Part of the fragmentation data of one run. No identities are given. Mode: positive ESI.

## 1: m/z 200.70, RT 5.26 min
55.0531 5
56.0485 14
57.0537 5
60.0423 10
69.0683 10
70.0640 40
71.0680 10
72.0802 14
84.0430 7
84.0804 5
86.0951 57
87.0650 5
100.0748 100
100.9897 10
101.0765 53
101.9969 7
103.9222 6
107.0471 6
110.0189 8
114.0884 20
115.0924 13
117.0213 5
118.9447 8
120.9229 5
121.0615 7
135.9453 6
153.0380 8
154.0313 9
154.0906 5
158.1165 5
163.9763 5
174.0005 6
178.9996 5
197.0642 91
198.0585 82
198.1568 6

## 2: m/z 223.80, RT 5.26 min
69.0698 16
70.0635 14
74.0590 5
79.0209 6
84.0423 6
86.0959 97
87.0983 9
87.9823 8
100.0747 12
100.9891 6
103.0051 100
104.0064 16
105.0015 15
116.0684 6
125.0690 8
146.9936 63
147.9954 8
148.9908 8
152.0552 4
209.1256 13

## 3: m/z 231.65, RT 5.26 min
55.0539 12
56.0490 7
69.0695 16
70.0281 6
70.0648 8
72.0809 34
74.0587 4
74.9304 11
82.0638 4
83.0593 6
84.0431 7
84.0808 6
86.0958 100
87.0548 6
87.0989 5
98.0222 10
99.0900 11
100.0739 36
110.0224 23
127.0847 27
152.0684 47
152.9424 8
173.0875 6
198.0733 10

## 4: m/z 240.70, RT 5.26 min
56.0489 6
70.0644 20
72.0801 20
83.0592 8
84.0434 28
84.9585 24
85.9713 13
86.0961 8
100.0743 74
100.9889 4
101.0753 4
116.0692 23
117.0208 5
129.1004 8
146.0574 5
148.9610 78
149.9601 13
150.9585 13
162.9707 11
163.9840 100
164.9850 14
165.9809 18
174.0036 5
183.1120 12
196.0613 19
218.0295 18
227.0986 4
228.1308 10

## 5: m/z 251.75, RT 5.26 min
55.0541 10
56.0489 13
69.0681 11
70.0642 15
72.0803 100
83.0590 37
84.0433 80
86.0957 89
100.0739 33
101.9481 10
108.0254 5
110.0698 6
114.0896 8
118.0842 29
119.9163 12
124.0386 7
129.1002 40
134.9403 11
136.0602 6
138.0887 11
153.8904 12
155.8891 12
168.9119 15
170.9141 31
172.9120 17
174.0037 34
179.9609 7
182.1241 20
183.1094 58
189.9795 5
196.0610 82
218.0294 65
219.0307 15
220.0275 15
228.1298 40
234.0084 49

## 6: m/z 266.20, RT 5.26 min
69.0695 5
70.0647 11
72.0802 6
84.0456 39
84.0775 35
86.0959 48
91.0531 6
100.0744 6
101.9487 11
116.0685 6
117.0202 18
118.9461 5
119.0471 9
123.0422 10
129.0993 5
130.0482 100
131.0511 6
136.0718 39
147.0742 56
165.0526 10
165.9586 5
179.9609 6
180.9816 14
196.0610 7

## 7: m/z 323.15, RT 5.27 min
70.0644 10
72.0799 4
74.0594 4
86.0956 10
100.0743 7
110.0695 10
116.0688 19
121.0630 4
122.0694 6
126.0527 7
129.0642 7
129.0986 6
136.0652 7
143.0796 9
152.9432 10
154.9400 4
163.9834 12
167.0896 4
171.0740 8
178.0585 5
179.9611 10
188.1004 10
195.0847 7
196.0612 100
197.0638 8
198.0576 6
216.0948 7
218.0312 7
227.0982 7
234.0062 6
268.1270 5
313.1472 4

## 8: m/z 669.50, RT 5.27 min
72.0804 6
86.0957 14
110.0699 5
116.0691 11
129.1003 11
147.0745 9
158.0872 6
175.1163 18
185.1618 6
196.0615 90
197.0646 7
198.0623 6
216.0947 8
218.0395 25
219.1302 5
227.0998 5
228.1311 5
234.0147 32
255.9978 5
260.1601 27
276.1605 5
288.1982 8
296.0433 6
313.1461 5
331.1563 9
375.2266 13
387.2645 100
388.2670 20
391.1149 10
403.2239 6
413.0857 19
414.0853 5
415.0820 5
417.2364 7
429.0641 9
488.2271 7

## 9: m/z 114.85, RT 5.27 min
50.0149 4
51.0226 24
55.0539 8
57.9342 5
58.0653 8
58.9866 6
61.0104 8
62.9893 78
65.0007 4
65.0387 6
66.9651 5
70.0644 12
72.0789 5
73.9747 33
74.9813 44
77.0384 100
78.0132 13
78.0411 5
81.9902 83
82.9922 26
84.9583 30
85.9661 13
86.9725 12
90.0052 13
91.0532 26
94.0387 4
100.9894 6
101.9971 26
102.9697 27
103.0529 18
110.0590 5

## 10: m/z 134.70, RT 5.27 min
56.0497 11
57.0574 11
58.9877 10
62.9896 8
69.0699 32
77.0380 9
82.9914 6
86.0970 100
87.0986 6
91.0537 10
121.0632 4

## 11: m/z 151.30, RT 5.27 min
55.0287 16
56.0502 29
57.0457 11
57.9334 20
59.9292 11
62.9890 13
72.9363 37
74.9323 12
77.0381 15
79.0229 14
81.0313 11
82.0411 12
84.0443 24
94.0373 57
96.0530 27
102.9679 13
103.9402 12
106.0382 21
106.0670 12
108.0404 100
108.0764 12
109.0484 11
109.0751 12
119.0365 18
122.0623 13
123.0649 54
124.0730 13
130.9493 20
133.0484 46
134.0565 11
135.0254 16
135.0322 30
135.0513 23
135.9450 11
136.0735 14
148.0595 25

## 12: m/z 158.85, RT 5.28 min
58.0646 80
61.0107 17
62.0178 4
63.9977 63
79.0200 100
81.0153 6
100.0759 7
119.9179 9

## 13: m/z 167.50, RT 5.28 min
51.0225 9
57.9342 9
65.0387 13
77.0383 100
78.0415 6
84.9570 5
90.0051 6
91.0535 48
95.0480 95
96.0514 6
103.0518 4
106.0630 4
119.0472 42
122.0578 4
123.0411 53
124.0441 5
135.0267 13
149.0427 6

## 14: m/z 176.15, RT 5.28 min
55.0540 21
58.0641 5
70.0643 17
72.0803 100
91.0531 25
101.0019 34
115.0514 5
117.0665 6
118.0835 6
119.0466 8
129.1017 6
136.0738 4
145.0652 4
161.0428 9

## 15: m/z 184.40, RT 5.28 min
65.0388 9
77.0382 24
91.0538 100
92.0565 7
95.0484 26
107.0481 14
118.0647 4
119.0480 52
120.0505 5
123.0429 40
136.0745 52
137.0762 5
147.0420 8
174.0047 6

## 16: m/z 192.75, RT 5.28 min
55.0543 41
56.0499 16
57.0571 12
60.0553 8
69.0698 7
70.0648 57
72.0806 100
73.0838 5
84.0803 16
86.0959 27
87.0666 4
100.0750 86
102.0894 4
107.0482 10
108.0099 5
114.0901 24
116.0689 12
118.0846 7
121.0628 7
130.0933 6
135.0423 13
149.0568 8
150.0624 14
152.0363 12
158.0911 9
175.1165 30
176.0021 4
189.9815 10

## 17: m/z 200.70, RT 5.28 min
55.0534 6
56.0486 8
60.0441 10
69.0687 23
70.0638 19
72.0809 15
84.0791 4
86.0956 100
99.0900 4
100.0740 36
100.9881 4
101.0772 18
110.0216 9
114.0900 6
115.0945 6
121.0633 9
152.0690 4
154.0957 7
158.1145 5
197.0626 41
198.0577 29
198.1566 8

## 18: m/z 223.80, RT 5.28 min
56.0494 10
70.0647 17
72.0792 8
74.0593 17
79.0196 6
83.0592 7
84.0436 8
84.0798 5
86.0957 62
87.1002 5
87.9813 9
100.0747 16
100.9891 7
103.0056 100
104.0053 15
105.0018 16
116.0698 4
125.0683 14
146.9941 57
147.9947 8
148.9915 9
154.0731 5
209.1258 23

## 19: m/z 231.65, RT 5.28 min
55.0541 8
56.0493 4
69.0697 13
72.0803 17
83.0597 6
84.0438 5
85.0384 4
86.0959 100
87.0542 5
98.0226 7
99.0906 9
100.0748 14
110.0225 16
120.0644 4
127.0849 22
152.0691 44
173.0893 6
198.0743 9

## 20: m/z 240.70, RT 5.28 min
56.0496 8
70.0649 16
72.0803 34
83.0597 16
84.0442 32
84.9586 14
86.0953 12
100.0749 100
101.0763 6
116.0688 11
118.0854 8
129.1011 13
138.0895 4
148.9606 28
150.9572 5
162.9717 8
163.9845 36
164.9850 5
165.9817 7
182.1259 11
183.1119 22
196.0617 5
228.1311 20

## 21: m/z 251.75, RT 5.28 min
55.0538 11
56.0496 11
69.0692 11
70.0650 5
72.0804 100
73.0832 4
83.0597 38
84.0441 71
86.0962 82
87.0983 5
100.0747 8
118.0851 25
124.0375 10
129.1006 41
138.0898 12
155.1156 5
170.9174 6
174.0057 5
182.1269 23
183.1107 51
184.1124 7
196.0610 9
218.0292 9
228.1313 43
229.1192 7
234.0064 5
237.1562 6

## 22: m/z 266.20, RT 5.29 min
70.0648 12
72.0801 6
84.0444 40
86.0961 44
91.0536 4
116.0693 4
117.0198 5
119.0474 5
123.0428 6
127.0855 5
130.0488 100
131.0518 6
136.0720 21
147.0746 50
165.0529 6
180.9818 4

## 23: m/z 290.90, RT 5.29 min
60.0548 12
70.0648 98
72.0805 36
84.0443 7
84.0801 5
86.0960 41
100.0742 13
112.0853 15
116.0698 51
118.9999 7
130.0945 8
136.0733 13
136.9656 8
141.1003 8
143.1156 14
152.0545 14
156.1114 6
157.1045 7
158.0914 16
166.0512 13
173.1267 6
175.1169 77
176.1196 6
179.0006 6
182.1270 6
183.1108 10
196.0620 12
212.1255 5
213.1218 8
218.0334 22
225.1678 5
228.1671 8
229.1517 15
271.1742 37
288.1998 100
289.2026 15

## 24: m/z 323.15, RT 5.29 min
70.0651 14
72.0803 10
84.0447 8
84.0793 6
86.0959 24
100.0750 10
110.0695 9
116.0695 29
121.0636 11
122.0691 6
126.0536 9
129.1001 15
130.0488 12
136.0719 20
143.0799 6
147.0748 7
152.9433 9
154.0488 5
154.9398 4
162.9725 5
163.9837 9
167.0897 4
171.0741 7
173.1253 5
178.0597 4
179.9616 10
188.1002 6
189.0847 8
195.0852 6
196.0623 100
197.0651 7
198.0578 6
216.0950 5
227.1003 7
232.0821 6
234.0083 4

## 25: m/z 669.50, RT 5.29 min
72.0806 11
86.0960 26
110.0699 12
116.0698 22
129.1001 22
130.0495 11
136.0715 10
147.0755 26
152.0609 8
156.0763 10
175.1157 21
183.1107 9
187.1059 9
196.0620 100
198.0686 10
200.1365 16
216.0956 9
218.0403 25
228.1320 17
229.1194 14
232.1290 13
233.1451 10
234.0152 30
246.1418 11
247.1262 10
260.1582 59
261.1597 8
288.1986 24
360.1819 12
387.2653 96
388.2666 20
391.1156 9
413.0865 13
417.2377 10
446.2629 16
490.2522 13

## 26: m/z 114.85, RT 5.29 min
50.0148 5
51.0229 28
62.9893 14
65.0380 9
73.9742 7
74.9818 8
77.0382 100
78.0417 7
81.9897 15
84.9584 5
91.0539 27
93.0690 6
101.9985 4
103.0530 20

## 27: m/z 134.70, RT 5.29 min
51.0229 5
56.0495 13
57.0574 13
58.9875 5
62.9894 4
69.0697 37
77.0380 37
86.0978 100
87.0990 5
91.0536 19
93.0681 5
103.0537 13
121.0639 16

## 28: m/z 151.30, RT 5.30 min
51.0233 11
55.0286 16
56.0497 17
57.9349 23
65.0390 12
72.9352 17
74.9327 12
77.0398 30
79.0543 14
80.0495 15
84.0404 17
91.0520 13
92.0514 13
94.0385 37
94.0637 16
96.0545 13
106.0394 13
106.0621 22
107.0506 40
108.0402 100
108.0782 35
109.0757 22
110.0334 26
118.0630 13
119.0320 22
121.0532 16
123.0633 58
124.0723 24
130.9494 19
133.0469 31
134.0548 15
135.0282 73
135.0477 15
135.0871 39
136.0732 53
137.0799 13

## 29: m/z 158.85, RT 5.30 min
58.0642 20
61.0100 13
62.0177 5
63.9975 67
70.0641 6
72.0795 15
79.0207 100
100.0728 8
119.9155 6
136.0733 5

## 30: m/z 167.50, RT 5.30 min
51.0227 10
57.9344 4
65.0380 13
77.0381 100
78.0400 7
91.0544 45
95.0487 86
96.0516 6
109.0634 4
119.0474 44
123.0419 52
135.0282 4

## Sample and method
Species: Brachypodium distachyon
Instrument: TripleTOF 6600
Preparation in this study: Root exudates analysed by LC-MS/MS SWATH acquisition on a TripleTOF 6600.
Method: LC-MS/MS SWATH, TripleTOF 6600
Material: root exudate
Dataset: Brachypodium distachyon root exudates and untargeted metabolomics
